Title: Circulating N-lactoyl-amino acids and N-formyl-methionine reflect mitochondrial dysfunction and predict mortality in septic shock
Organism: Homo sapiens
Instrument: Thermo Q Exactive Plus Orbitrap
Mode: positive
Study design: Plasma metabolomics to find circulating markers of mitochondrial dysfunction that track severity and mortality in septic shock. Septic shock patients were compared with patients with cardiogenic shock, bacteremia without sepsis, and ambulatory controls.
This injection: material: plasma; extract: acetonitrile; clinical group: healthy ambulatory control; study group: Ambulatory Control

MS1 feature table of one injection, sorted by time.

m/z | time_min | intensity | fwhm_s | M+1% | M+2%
221.065 | 2.69 | 1.0e5 | 11 | - | -
174.091 | 2.69 | 9.5e4 | 10 | - | -
211.119 | 2.69 | 5.8e4 | 14 | - | -
105.037 | 2.69 | 5.6e4 | 17 | - | -
171.088 | 2.69 | 3.9e4 | 17 | - | -
221.158 | 2.69 | 3.6e4 | 9 | - | -
237.038 | 2.69 | 3.5e4 | 14 | - | -
144.928 | 2.71 | 9.1e4 | 21 | - | -
267.077 | 2.71 | 8.9e4 | 13 | - | -
550.290 | 2.71 | 4.2e4 | 35 | 36 | -
167.093 | 2.75 | 3.1e5 | 14 | 9 | -
128.954 | 2.75 | 2.7e5 | 19 | - | -
154.086 | 2.75 | 4.4e4 | 30 | - | -
123.941 | 2.75 | 4.1e4 | 35 | - | -
303.149 | 2.75 | 3.6e4 | 11 | - | -
245.096 | 2.78 | 8.8e4 | 11 | - | -
229.068 | 2.78 | 4.5e4 | 11 | - | -
107.967 | 2.80 | 1.6e5 | 35 | - | -
488.277 | 2.80 | 6.3e4 | 34 | 29 | -
88.076 | 2.82 | 3.2e5 | 25 | - | -
128.082 | 2.82 | 2.9e5 | 9 | - | -
122.081 | 2.82 | 2.7e5 | 36 | - | -
199.108 | 2.82 | 1.9e5 | 15 | - | -
112.039 | 2.82 | 1.9e5 | 10 | - | -
291.219 | 2.82 | 1.4e5 | 16 | 14 | -
291.223 | 2.82 | 1.3e5 | 14 | - | -
271.165 | 2.82 | 9.8e4 | 28 | - | -
235.119 | 2.82 | 7.2e4 | 10 | - | -
146.081 | 2.82 | 6.9e4 | 10 | - | -
234.085 | 2.82 | 5.4e4 | 9 | - | -
248.168 | 2.82 | 4.9e4 | 19 | - | -
195.076 | 2.82 | 4.3e4 | 22 | - | -
325.090 | 2.82 | 3.8e4 | 11 | - | -
114.091 | 2.84 | 4.8e5 | 40 | - | -
300.217 | 2.84 | 3.9e5 | 17 | 20 | -
534.316 | 2.84 | 2.7e5 | 27 | 27 | -
358.259 | 2.84 | 2.3e5 | 25 | 21 | -
85.028 | 2.84 | 1.1e5 | 19 | - | -
167.074 | 2.84 | 8.1e4 | 10 | - | -
137.046 | 2.84 | 7.9e4 | 10 | - | -
212.103 | 2.84 | 7.2e4 | 9 | - | -
293.147 | 2.84 | 6.3e4 | 26 | - | -
272.111 | 2.84 | 5.6e4 | 10 | - | -
174.055 | 2.84 | 5.1e4 | 11 | - | -
330.227 | 2.84 | 4.1e4 | 26 | - | -
138.066 | 2.84 | 3.7e4 | 33 | - | -
434.317 | 2.84 | 3.7e4 | 26 | - | -
247.108 | 2.84 | 3.6e4 | 20 | - | -
127.050 | 2.84 | 3.5e4 | 16 | - | -
132.987 | 2.86 | 3.0e5 | 7 | - | -
135.997 | 2.86 | 2.1e5 | 12 | - | -
250.129 | 2.86 | 4.9e4 | 10 | - | -
166.086 | 2.86 | 3.7e4 | 30 | - | -
118.086 | 2.88 | 7.0e5 | 9 | 6 | -
360.274 | 2.88 | 1.8e5 | 15 | - | -
313.219 | 2.88 | 1.4e5 | 33 | - | -
139.988 | 2.88 | 7.8e4 | 26 | - | -
140.082 | 2.88 | 6.9e4 | 15 | - | -
356.243 | 2.88 | 4.7e4 | 40 | - | -
525.170 | 2.88 | 4.4e4 | 13 | - | -
155.070 | 2.88 | 3.9e4 | 26 | - | -
498.319 | 2.88 | 3.8e4 | 13 | - | -
229.143 | 2.88 | 3.8e4 | 12 | - | -
285.071 | 2.90 | 2.6e5 | 21 | 16 | -
315.134 | 2.90 | 1.3e5 | 26 | 19 | -
245.186 | 2.90 | 1.2e5 | 21 | - | -
166.123 | 2.90 | 1.1e5 | 18 | - | -
290.230 | 2.90 | 9.0e4 | 15 | - | -
273.274 | 2.90 | 8.2e4 | 10 | - | -
477.213 | 2.90 | 5.4e4 | 25 | - | -
280.264 | 2.90 | 5.2e4 | 33 | - | -
407.279 | 2.90 | 4.4e4 | 16 | - | -
273.090 | 2.90 | 3.8e4 | 7 | - | -
273.147 | 2.92 | 3.1e5 | 10 | - | -
273.151 | 2.92 | 1.9e5 | 8 | - | -
272.976 | 2.92 | 1.6e5 | 10 | - | -
273.098 | 2.92 | 1.3e5 | 8 | - | -
307.052 | 2.92 | 1.2e5 | 21 | - | -
494.285 | 2.92 | 9.6e4 | 30 | 35 | -
545.246 | 2.92 | 8.9e4 | 8 | - | -
523.288 | 2.92 | 6.0e4 | 31 | - | -
272.824 | 2.92 | 4.3e4 | 8 | - | -
353.067 | 2.92 | 4.1e4 | 10 | - | -
213.069 | 2.94 | 7.3e5 | 10 | 10 | 4
450.321 | 2.94 | 6.6e5 | 30 | 28 | 5
295.108 | 2.94 | 5.9e5 | 10 | 16 | -
106.065 | 2.94 | 2.7e5 | 10 | 14 | -
311.082 | 2.94 | 2.2e5 | 10 | - | -
331.085 | 2.94 | 1.5e5 | 8 | - | -
118.065 | 2.94 | 1.4e5 | 24 | - | -
358.104 | 2.94 | 1.2e5 | 11 | - | -
134.083 | 2.94 | 1.0e5 | 10 | - | -
380.086 | 2.94 | 9.3e4 | 11 | - | -
390.205 | 2.94 | 7.4e4 | 11 | - | -
722.440 | 2.94 | 7.2e4 | 7 | - | -
317.091 | 2.94 | 5.5e4 | 11 | - | -
333.081 | 2.94 | 5.4e4 | 7 | - | -
335.049 | 2.94 | 5.2e4 | 8 | - | -
129.066 | 2.94 | 4.5e4 | 13 | - | -
197.001 | 2.94 | 4.5e4 | 22 | - | -
163.133 | 2.94 | 4.4e4 | 25 | - | -
361.278 | 2.94 | 4.1e4 | 15 | - | -
432.311 | 2.96 | 6.0e5 | 30 | 28 | -
133.076 | 2.96 | 4.7e5 | 10 | 10 | -
472.303 | 2.96 | 4.7e5 | 29 | 24 | -
414.300 | 2.96 | 3.8e5 | 30 | 30 | -
194.141 | 2.96 | 3.2e5 | 10 | 13 | -
479.229 | 2.96 | 3.1e5 | 26 | 34 | 8
581.239 | 2.96 | 1.9e5 | 24 | - | -
331.180 | 2.96 | 1.8e5 | 10 | 21 | -
558.223 | 2.96 | 1.7e5 | 6 | 23 | -
467.348 | 2.96 | 1.6e5 | 29 | 33 | -
166.072 | 2.96 | 1.3e5 | 12 | - | -
176.131 | 2.96 | 1.1e5 | 10 | - | -
202.086 | 2.96 | 1.1e5 | 21 | - | -
605.237 | 2.96 | 8.9e4 | 22 | 42 | -
157.975 | 2.96 | 8.8e4 | 28 | - | -
438.192 | 2.96 | 7.1e4 | 7 | - | -
107.073 | 2.96 | 7.0e4 | 10 | - | -
289.252 | 2.96 | 5.6e4 | 30 | - | -
484.289 | 2.96 | 5.5e4 | 12 | - | -
370.048 | 2.96 | 5.5e4 | 20 | - | -
275.107 | 2.96 | 5.2e4 | 10 | - | -
182.081 | 2.96 | 4.7e4 | 25 | - | -
495.379 | 2.96 | 4.5e4 | 22 | - | -
376.075 | 2.96 | 4.4e4 | 8 | - | -
132.068 | 2.96 | 4.3e4 | 4 | - | -
855.373 | 2.96 | 4.2e4 | 8 | 79 | -
307.263 | 2.96 | 4.1e4 | 30 | - | -
515.254 | 2.96 | 4.0e4 | 11 | - | -
555.223 | 2.98 | 3.5e5 | 7 | 24 | -
283.103 | 2.98 | 2.4e5 | 11 | 14 | -
200.997 | 2.98 | 2.0e5 | 30 | - | -
359.124 | 2.98 | 1.1e5 | 40 | - | -
143.082 | 2.98 | 8.9e4 | 16 | - | -
317.056 | 2.98 | 7.0e4 | 33 | - | -
301.044 | 2.98 | 4.9e4 | 20 | - | -
190.972 | 2.98 | 4.9e4 | 15 | - | -
275.602 | 2.98 | 4.3e4 | 11 | - | -
470.288 | 2.98 | 4.3e4 | 21 | - | -
156.015 | 2.98 | 3.8e4 | 10 | - | -
159.970 | 2.98 | 3.5e4 | 23 | - | -
286.104 | 3.00 | 2.2e5 | 11 | 13 | -
185.092 | 3.00 | 1.7e5 | 11 | - | -
173.078 | 3.00 | 1.3e5 | 10 | - | -
193.097 | 3.00 | 5.3e4 | 10 | - | -
308.085 | 3.02 | 3.4e5 | 11 | 10 | -
154.061 | 3.02 | 2.7e5 | 11 | - | -
324.059 | 3.02 | 1.7e5 | 11 | - | -
346.259 | 3.02 | 4.3e4 | 11 | - | -
151.061 | 3.04 | 4.3e5 | 11 | 7 | -
305.086 | 3.04 | 2.7e5 | 11 | 12 | -
341.157 | 3.04 | 1.5e5 | 9 | - | -
321.059 | 3.04 | 1.0e5 | 11 | - | -
141.139 | 3.06 | 1.4e5 | 12 | - | -
308.185 | 3.06 | 1.4e5 | 17 | - | -
136.062 | 3.06 | 1.4e5 | 14 | - | -
583.757 | 3.06 | 1.3e5 | 12 | - | -
145.076 | 3.06 | 1.1e5 | 15 | - | -
519.263 | 3.06 | 5.3e4 | 5 | - | -
216.123 | 3.06 | 3.9e4 | 10 | - | -
246.108 | 3.06 | 3.7e4 | 11 | - | -
241.105 | 3.08 | 5.3e5 | 14 | 10 | -
199.001 | 3.08 | 4.9e5 | 28 | 8 | -
174.998 | 3.08 | 2.8e5 | 15 | - | -
128.954 | 3.08 | 2.8e5 | 11 | - | -
104.992 | 3.08 | 2.5e5 | 17 | - | -
224.029 | 3.08 | 1.4e5 | 18 | - | -
257.078 | 3.08 | 8.0e4 | 14 | - | -
665.245 | 3.08 | 7.2e4 | 12 | - | -
230.140 | 3.08 | 7.1e4 | 53 | - | -
288.088 | 3.08 | 4.2e4 | 14 | - | -
430.161 | 3.08 | 4.0e4 | 23 | - | -
305.197 | 3.10 | 7.6e5 | 7 | 15 | -
269.126 | 3.10 | 2.6e5 | 7 | 13 | -
409.165 | 3.10 | 1.9e5 | 7 | - | -
75.055 | 3.10 | 1.7e5 | 30 | - | -
285.100 | 3.10 | 1.0e5 | 5 | - | -
200.054 | 3.10 | 8.9e4 | 6 | - | -
386.124 | 3.10 | 4.4e4 | 40 | - | -
175.002 | 3.12 | 7.4e5 | 6 | - | -
235.108 | 3.12 | 5.4e5 | 7 | 13 | -
174.103 | 3.12 | 3.9e5 | 7 | - | -
181.010 | 3.12 | 1.1e5 | 4 | - | -
218.081 | 3.12 | 8.7e4 | 7 | - | -
233.092 | 3.12 | 7.5e4 | 5 | - | -
182.104 | 3.14 | 5.1e5 | 5 | - | -
80.948 | 3.14 | 3.9e5 | 5 | - | -
138.043 | 3.14 | 3.3e5 | 5 | - | -
180.066 | 3.14 | 1.9e5 | 21 | - | -
263.089 | 3.14 | 1.8e5 | 22 | - | -
125.071 | 3.14 | 1.8e5 | 30 | - | -
664.289 | 3.14 | 1.4e5 | 4 | - | -
248.141 | 3.14 | 1.2e5 | 10 | - | -
195.099 | 3.14 | 1.2e5 | 5 | - | -
421.147 | 3.14 | 1.2e5 | 14 | - | -
101.060 | 3.14 | 1.0e5 | 18 | - | -
641.308 | 3.14 | 1.0e5 | 4 | - | -
289.041 | 3.14 | 6.0e4 | 6 | - | -
155.081 | 3.14 | 5.1e4 | 7 | - | -
152.071 | 3.14 | 5.0e4 | 28 | - | -
641.213 | 3.14 | 4.3e4 | 14 | - | -
110.071 | 3.14 | 4.1e4 | 51 | - | -
126.066 | 3.14 | 3.6e4 | 26 | - | -
122.081 | 3.16 | 5.9e5 | 13 | - | -
267.059 | 3.16 | 3.0e5 | 6 | - | -
325.017 | 3.16 | 2.3e5 | 6 | - | -
105.034 | 3.16 | 1.9e5 | 21 | - | -
190.050 | 3.16 | 1.6e5 | 11 | - | -
337.142 | 3.16 | 1.5e5 | 6 | - | -
478.197 | 3.16 | 1.4e5 | 16 | - | -
146.060 | 3.16 | 1.3e5 | 10 | - | -
138.055 | 3.16 | 1.3e5 | 5 | - | -
481.067 | 3.16 | 1.2e5 | 6 | - | -
582.245 | 3.16 | 1.1e5 | 26 | - | -
186.076 | 3.16 | 1.0e5 | 5 | - | -
147.065 | 3.16 | 9.4e4 | 17 | - | -
548.260 | 3.16 | 9.3e4 | 5 | - | -
98.919 | 3.16 | 9.2e4 | 5 | - | -
219.123 | 3.16 | 8.4e4 | 16 | - | -
382.975 | 3.16 | 6.9e4 | 5 | - | -
220.108 | 3.16 | 6.2e4 | 14 | - | -
111.044 | 3.16 | 6.2e4 | 17 | - | -
243.134 | 3.16 | 6.1e4 | 7 | - | -
294.957 | 3.16 | 5.9e4 | 5 | - | -
135.080 | 3.16 | 5.8e4 | 51 | - | -
181.061 | 3.16 | 5.6e4 | 10 | - | -
245.077 | 3.18 | 9.0e5 | 6 | - | -
80.948 | 3.18 | 5.7e5 | 11 | - | -
257.113 | 3.18 | 4.9e5 | 6 | - | -
176.071 | 3.18 | 4.4e5 | 10 | - | -
490.207 | 3.18 | 4.4e5 | 28 | - | -
274.201 | 3.18 | 2.8e5 | 11 | - | -
82.945 | 3.18 | 2.2e5 | 11 | - | -
96.922 | 3.18 | 2.1e5 | 7 | - | -
386.185 | 3.18 | 1.2e5 | 5 | - | -
184.064 | 3.18 | 1.1e5 | 5 | - | -
251.102 | 3.18 | 1.0e5 | 5 | - | -
304.212 | 3.18 | 8.4e4 | 6 | - | -
138.906 | 3.18 | 7.3e4 | 5 | - | -
300.142 | 3.18 | 6.8e4 | 24 | - | -
196.865 | 3.18 | 6.6e4 | 5 | - | -
370.172 | 3.20 | 5.9e5 | 6 | - | -
360.203 | 3.20 | 3.3e5 | 6 | - | -
193.163 | 3.20 | 2.7e5 | 5 | - | -
86.071 | 3.20 | 1.9e5 | 5 | - | -
104.107 | 3.20 | 1.6e5 | 5 | - | -
177.074 | 3.20 | 1.3e5 | 6 | - | -
512.224 | 3.20 | 1.0e5 | 11 | - | -
484.303 | 3.20 | 1.0e5 | 8 | - | -
81.033 | 3.20 | 1.0e5 | 8 | - | -
450.201 | 3.20 | 9.7e4 | 7 | - | -
402.284 | 3.20 | 6.5e4 | 8 | - | -
114.081 | 3.22 | 1.1e6 | 6 | - | -
114.057 | 3.22 | 7.4e5 | 9 | - | -
208.133 | 3.24 | 8.3e5 | 9 | 12 | -
603.266 | 3.24 | 4.5e5 | 9 | 44 | -
152.022 | 3.24 | 4.1e5 | 8 | - | -
297.122 | 3.24 | 1.5e5 | 8 | - | -
339.141 | 3.26 | 4.5e5 | 9 | - | -
333.246 | 3.26 | 3.3e5 | 11 | - | -
258.108 | 3.26 | 1.6e5 | 11 | - | -
71.048 | 3.26 | 1.3e5 | 12 | - | -
112.050 | 3.28 | 2.9e5 | 13 | - | -
226.082 | 3.28 | 1.8e5 | 12 | - | -
72.044 | 3.28 | 6.9e4 | 14 | - | -
227.113 | 3.30 | 9.4e5 | 8 | 13 | -
113.405 | 3.30 | 4.6e5 | 9 | - | -
124.087 | 3.30 | 3.7e5 | 74 | - | -
86.071 | 3.30 | 3.6e5 | 8 | - | -
227.110 | 3.30 | 3.6e5 | 8 | - | -
99.043 | 3.30 | 3.2e5 | 11 | - | -
371.167 | 3.30 | 2.8e5 | 9 | - | -
155.093 | 3.30 | 2.2e5 | 11 | - | -
227.239 | 3.30 | 2.0e5 | 8 | - | -
302.196 | 3.30 | 1.8e5 | 9 | - | -
491.210 | 3.30 | 1.5e5 | 18 | - | -
102.066 | 3.30 | 7.9e4 | 8 | - | -
114.733 | 3.32 | 4.5e5 | 9 | - | -
279.131 | 3.32 | 3.0e5 | 6 | - | -
113.984 | 3.34 | 3.8e5 | 12 | - | -
114.086 | 3.34 | 3.1e5 | 12 | - | -
220.133 | 3.34 | 1.2e5 | 8 | - | -
284.185 | 3.36 | 2.3e5 | 11 | - | -
426.321 | 3.36 | 1.7e5 | 22 | 38 | -
127.123 | 3.36 | 1.6e5 | 5 | - | -
111.055 | 3.36 | 1.6e5 | 57 | - | -
79.006 | 3.36 | 9.5e4 | 7 | - | -
418.197 | 3.36 | 4.5e4 | 16 | - | -
122.096 | 3.38 | 1.0e6 | 6 | - | -
115.050 | 3.38 | 6.7e5 | 5 | - | -
330.227 | 3.38 | 3.1e5 | 11 | - | -
167.076 | 3.38 | 2.2e5 | 8 | - | -
96.044 | 3.38 | 2.0e5 | 7 | - | -
760.583 | 3.38 | 7.3e4 | 10 | - | -
167.070 | 3.38 | 5.9e4 | 5 | - | -
312.130 | 3.40 | 3.0e5 | 8 | 14 | -
272.186 | 3.40 | 2.2e5 | 10 | - | -
79.228 | 3.40 | 1.3e5 | 5 | - | -
180.088 | 3.40 | 9.8e4 | 9 | - | -
241.107 | 3.40 | 8.7e4 | 10 | - | -
247.092 | 3.42 | 9.5e5 | 9 | 11 | -
181.086 | 3.42 | 6.7e5 | 10 | 14 | -
142.086 | 3.42 | 1.9e5 | 11 | - | -
229.082 | 3.42 | 1.2e5 | 9 | - | -
196.097 | 3.42 | 1.0e5 | 7 | - | -
152.107 | 3.42 | 8.0e4 | 9 | - | -
210.134 | 3.42 | 5.0e4 | 9 | - | -
115.050 | 3.44 | 7.8e5 | 5 | 4 | -
137.071 | 3.44 | 2.3e5 | 35 | - | -
114.128 | 3.44 | 1.9e5 | 10 | - | -
181.061 | 3.44 | 1.8e5 | 10 | - | -
585.270 | 3.44 | 1.2e5 | 7 | 33 | -
133.050 | 3.44 | 7.6e4 | 7 | - | -
276.198 | 3.44 | 7.0e4 | 6 | - | -
175.054 | 3.44 | 5.6e4 | 6 | - | -
211.071 | 3.44 | 5.4e4 | 6 | - | -
199.180 | 3.44 | 4.9e4 | 76 | - | -
97.028 | 3.44 | 4.8e4 | 9 | - | -
155.081 | 3.44 | 4.7e4 | 8 | - | -
152.057 | 3.44 | 4.5e4 | 8 | - | -
248.128 | 3.44 | 4.1e4 | 6 | - | -
164.057 | 3.44 | 4.0e4 | 9 | - | -
178.036 | 3.44 | 3.6e4 | 40 | - | -
271.092 | 3.46 | 5.6e5 | 8 | 12 | -
100.112 | 3.46 | 4.7e5 | 5 | - | -
160.133 | 3.46 | 4.4e5 | 9 | 9 | -
156.138 | 3.46 | 1.7e5 | 8 | - | -
159.051 | 3.46 | 1.6e5 | 9 | - | -
254.117 | 3.46 | 1.1e5 | 10 | - | -
120.011 | 3.46 | 1.0e5 | 29 | - | -
240.071 | 3.46 | 9.6e4 | 19 | - | -
257.149 | 3.46 | 3.7e4 | 6 | - | -
581.239 | 3.46 | 3.5e4 | 15 | - | -
125.164 | 3.48 | 4.5e5 | 5 | - | -
665.245 | 3.48 | 1.4e5 | 6 | 39 | -
179.147 | 3.48 | 1.3e5 | 4 | - | -
318.227 | 3.48 | 8.0e4 | 9 | - | -
259.092 | 3.48 | 7.4e4 | 9 | - | -
224.128 | 3.48 | 5.4e4 | 14 | - | -
184.097 | 3.48 | 4.7e4 | 10 | - | -
252.087 | 3.48 | 4.1e4 | 6 | - | -
247.133 | 3.50 | 6.8e4 | 12 | - | -
165.076 | 3.50 | 5.7e4 | 10 | - | -
81.034 | 3.50 | 5.3e4 | 25 | - | -
177.054 | 3.50 | 5.2e4 | 10 | - | -
603.293 | 3.53 | 3.1e5 | 5 | 39 | -
621.303 | 3.53 | 1.5e5 | 5 | 44 | -
110.071 | 3.53 | 7.3e4 | 19 | - | -
638.330 | 3.53 | 6.8e4 | 5 | - | -
583.324 | 3.53 | 6.6e4 | 5 | - | -
361.274 | 3.53 | 6.2e4 | 9 | - | -
601.335 | 3.53 | 5.1e4 | 9 | - | -
377.145 | 3.53 | 3.7e4 | 6 | - | -
159.117 | 3.55 | 9.3e4 | 18 | - | -
581.309 | 3.55 | 7.9e4 | 5 | - | -
79.672 | 3.55 | 6.8e4 | 10 | - | -
200.092 | 3.55 | 6.8e4 | 10 | - | -
206.081 | 3.55 | 6.7e4 | 10 | - | -
196.067 | 3.55 | 3.5e4 | 19 | - | -
150.113 | 3.57 | 1.0e6 | 8 | 6 | -
163.042 | 3.57 | 4.2e5 | 9 | 7 | -
126.066 | 3.57 | 3.6e5 | 8 | - | -
154.072 | 3.57 | 1.9e5 | 9 | - | -
102.128 | 3.57 | 1.8e5 | 8 | - | -
579.293 | 3.57 | 1.8e5 | 5 | - | -
597.303 | 3.57 | 1.2e5 | 5 | - | -
133.032 | 3.57 | 9.8e4 | 8 | - | -
285.027 | 3.57 | 4.8e4 | 8 | - | -
207.049 | 3.57 | 4.8e4 | 8 | - | -
337.274 | 3.57 | 4.6e4 | 6 | - | -
87.092 | 3.57 | 3.8e4 | 10 | - | -
416.191 | 3.59 | 1.1e6 | 22 | 22 | -
112.051 | 3.59 | 3.5e5 | 9 | - | -
363.144 | 3.59 | 3.3e5 | 5 | 20 | -
158.118 | 3.59 | 2.5e5 | 9 | - | -
339.048 | 3.59 | 2.0e5 | 18 | - | -
298.115 | 3.59 | 1.9e5 | 9 | - | -
258.170 | 3.59 | 1.4e5 | 13 | - | -
381.154 | 3.59 | 1.0e5 | 5 | - | -
873.075 | 3.59 | 9.6e4 | 27 | - | -
112.112 | 3.59 | 6.1e4 | 9 | - | -
192.069 | 3.59 | 5.2e4 | 14 | - | -
364.551 | 3.59 | 4.7e4 | 19 | - | -
185.067 | 3.59 | 4.4e4 | 9 | - | -
409.185 | 3.59 | 4.0e4 | 25 | - | -
99.044 | 3.59 | 3.9e4 | 24 | - | -
399.041 | 3.59 | 3.9e4 | 15 | - | -
471.557 | 3.59 | 3.5e4 | 8 | - | -
192.105 | 3.61 | 2.1e5 | 8 | - | -
476.192 | 3.61 | 1.8e5 | 6 | 26 | -
197.129 | 3.61 | 1.1e5 | 9 | - | -
129.055 | 3.61 | 9.0e4 | 14 | - | -
245.150 | 3.61 | 6.6e4 | 8 | - | -
111.092 | 3.61 | 6.5e4 | 72 | - | -
392.050 | 3.61 | 6.2e4 | 16 | - | -
412.196 | 3.61 | 6.1e4 | 14 | - | -
83.049 | 3.61 | 5.2e4 | 18 | - | -
142.061 | 3.61 | 4.5e4 | 31 | - | -
589.302 | 3.61 | 4.3e4 | 6 | - | -
